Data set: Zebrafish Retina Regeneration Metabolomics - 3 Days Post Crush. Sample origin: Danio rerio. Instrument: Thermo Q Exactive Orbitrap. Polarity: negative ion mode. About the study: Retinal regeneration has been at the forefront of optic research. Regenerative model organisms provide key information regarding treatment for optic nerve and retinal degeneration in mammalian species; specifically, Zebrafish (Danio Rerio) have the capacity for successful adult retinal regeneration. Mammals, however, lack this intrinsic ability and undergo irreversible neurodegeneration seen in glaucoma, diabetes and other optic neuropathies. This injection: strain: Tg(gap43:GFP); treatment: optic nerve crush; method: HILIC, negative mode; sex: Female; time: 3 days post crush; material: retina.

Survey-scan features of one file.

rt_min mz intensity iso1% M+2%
7.04 514.837 3.5e4 - -
7.06 508.814 1.6e5 - -
7.06 294.943 1.3e5 - -
7.06 257.961 4.7e4 - -
7.08 268.902 1.1e5 - -
7.08 294.896 5.8e4 - -
7.08 424.857 3.0e4 - -
7.09 155.946 7.6e4 - -
7.09 210.939 6.1e4 - -
7.09 373.898 4.2e4 - -
7.09 78.918 3.9e4 - -
7.09 125.023 3.5e4 - -
7.09 157.061 3.3e4 - -
7.09 236.919 2.9e4 - -
7.09 88.039 2.7e4 - -
7.09 448.901 2.6e4 - -
7.09 130.095 2.2e4 - -
7.11 99.925 1.2e5 - -
7.11 259.972 6.2e4 - -
7.11 336.952 5.9e4 - -
7.11 394.906 5.7e4 - -
7.11 427.842 5.2e4 - -
7.11 374.863 3.3e4 - -
7.11 135.019 3.2e4 - -
7.11 312.954 3.1e4 - -
7.11 118.050 2.7e4 - -
7.13 233.979 1.7e5 - -
7.13 147.029 1.5e5 - -
7.13 373.866 8.8e4 - -
7.13 99.007 8.5e4 - -
7.13 412.825 7.4e4 - -
7.13 146.053 3.9e4 - -
7.13 236.980 3.8e4 - -
7.15 449.847 7.7e4 - -
7.15 194.910 4.6e4 - -
7.15 183.934 3.6e4 - -
7.15 134.894 3.4e4 - -
7.15 332.851 3.2e4 - -
7.15 469.887 3.1e4 - -
7.15 367.887 2.9e4 - -
7.15 156.894 2.8e4 - -
7.15 252.885 2.7e4 - -
7.15 254.882 2.6e4 - -
7.16 308.099 2.3e5 - -
7.16 346.056 1.2e5 - -
7.16 128.034 8.7e4 - -
7.16 353.858 6.1e4 - -
7.16 193.098 4.2e4 - -
7.16 168.028 3.7e4 - -
7.16 314.874 3.3e4 - -
7.16 174.934 2.5e4 - -
7.18 275.881 5.0e4 - -
7.18 295.921 3.8e4 - -
7.18 453.904 3.2e4 - -
7.18 183.102 2.9e4 - -
7.20 366.887 1.3e5 - -
7.20 348.866 1.1e5 - -
7.20 509.813 7.0e4 - -
7.20 232.931 4.6e4 - -
7.20 120.019 3.3e4 - -
7.22 218.963 8.6e4 - -
7.22 172.961 5.2e4 - -
7.22 448.826 5.0e4 - -
7.22 294.950 3.7e4 - -
7.22 119.036 3.5e4 - -
7.22 295.912 3.4e4 - -
7.23 99.008 8.6e4 - -
7.23 136.936 6.1e4 - -
7.23 258.958 2.7e4 - -
7.25 118.022 3.4e4 - -
7.25 381.010 3.3e4 - -
7.25 288.917 3.0e4 - -
7.25 271.001 2.8e4 - -
7.25 293.950 2.8e4 - -
7.25 316.928 2.6e4 - -
7.27 349.864 1.2e5 - -
7.27 80.916 3.9e4 - -
7.27 191.984 3.5e4 - -
7.27 347.879 3.3e4 - -
7.27 234.984 3.1e4 - -
7.27 221.082 3.1e4 - -
7.29 270.899 5.2e4 - -
7.29 133.040 3.3e4 - -
7.30 254.882 3.6e4 - -
7.30 196.025 3.0e4 - -
7.30 311.906 2.3e4 - -
7.32 99.925 1.2e5 - -
7.32 146.035 2.6e4 - -
7.34 149.060 3.3e4 - -
7.36 372.921 4.7e4 - -
7.36 313.907 3.7e4 - -
7.36 157.061 3.0e4 - -
7.36 309.103 2.9e4 - -
7.37 87.019 3.5e4 - -
7.37 163.039 2.9e4 - -
7.37 183.102 2.6e4 - -
7.39 232.931 4.2e4 - -
7.39 347.041 4.2e4 - -
7.39 126.019 3.6e4 - -
7.39 263.940 3.2e4 - -
